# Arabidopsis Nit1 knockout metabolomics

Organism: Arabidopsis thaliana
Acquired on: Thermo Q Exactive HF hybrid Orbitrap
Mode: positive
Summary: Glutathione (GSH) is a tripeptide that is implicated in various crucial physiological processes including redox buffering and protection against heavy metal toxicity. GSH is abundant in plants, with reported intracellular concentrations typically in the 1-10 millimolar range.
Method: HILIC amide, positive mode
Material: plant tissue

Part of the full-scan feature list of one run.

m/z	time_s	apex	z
404.1555	135	1.8e6	1
310.1321	135	1.8e6	1
137.0962	135	1.8e6	1
282.1549	135	9.3e5	-
480.1590	135	9.2e5	1
148.0791	135	7.3e5	-
366.2126	135	5.5e5	1
252.0724	136	1.3e6	-
269.1021	136	9.4e5	1
286.1287	136	6.5e5	-
359.1703	137	3.1e6	1
366.1187	137	1.4e6	1
155.0604	137	1.0e6	-
197.1174	137	7.3e5	-
189.0579	137	6.5e5	-
227.1279	137	5.5e5	-
176.0707	137	5.7e5	-
400.1065	138	3.0e6	1
385.1860	138	7.8e5	1
118.0652	138	2.1e6	-
319.1502	138	1.2e6	1
171.1380	138	1.0e6	-
167.1544	138	8.9e5	-
189.0396	138	7.1e5	-
400.1237	138	6.3e5	-
266.1600	138	5.7e5	-
349.1033	139	1.3e6	1
191.0816	139	9.1e5	-
328.0881	139	5.7e5	-
338.1811	139	5.5e5	-
103.0577	139	2.8e6	1
327.0934	139	1.1e6	-
365.0492	139	7.7e5	-
397.1068	139	5.5e5	-
214.1002	140	5.4e5	-
219.0589	141	3.4e6	1
173.0711	141	2.5e6	-
381.1118	141	2.3e6	1
316.2121	141	2.2e6	1
336.1080	141	2.1e6	-
291.0834	141	9.5e5	-
419.0675	141	8.9e5	1
408.0517	141	5.5e5	-
182.1905	141	2.7e6	1
239.1280	141	1.1e6	-
207.0766	141	6.9e5	-
274.2742	141	6.7e5	-
130.0652	142	2.3e6	-
370.0958	142	1.9e6	1
418.2075	142	1.9e6	1
146.0602	142	1.3e6	-
77.0389	143	5.3e5	-
214.0802	143	5.3e5	-
207.1785	144	1.1e6	-
389.0571	144	1.9e6	1
223.1330	144	1.9e6	1
274.1408	144	1.5e6	1
192.0475	144	1.2e6	1
122.0965	144	8.0e5	-
162.0372	144	7.0e5	-
350.1238	144	6.9e5	1
396.1592	144	6.5e5	1
351.1011	145	4.3e6	1
130.0652	145	3.9e6	1
225.1487	145	2.6e6	-
384.1115	145	2.3e6	1
354.1009	145	1.5e6	-
92.0370	145	1.1e6	-
184.0606	145	8.3e5	-
355.1031	145	8.1e5	1
205.1225	145	7.8e5	-
183.0654	146	4.2e6	1
316.2121	146	4.0e6	1
103.0577	146	2.3e6	1
160.0758	146	2.2e6	1
91.0543	146	1.3e6	1
97.0285	146	1.2e6	-
188.0919	146	8.3e5	-
118.0652	146	2.9e6	-
147.0441	146	1.2e6	-
257.1022	147	2.0e6	1
316.1394	147	1.3e6	-
176.0707	147	9.0e5	-
464.2128	147	8.3e5	1
109.0432	147	7.3e5	-
155.0703	147	7.0e5	-
179.0704	147	6.2e5	-
354.1339	147	6.1e5	-
383.0740	147	5.9e5	-
132.1020	147	7.5e5	-
214.1018	148	6.3e5	-
254.1600	148	3.7e6	1
237.1335	148	8.8e5	-
149.1366	149	1.6e6	-
151.1399	149	7.3e5	-
85.0285	149	1.1e6	-
191.1432	150	3.8e6	1
88.0758	150	3.1e6	-
209.1538	150	2.3e6	1
196.0640	150	2.1e6	-
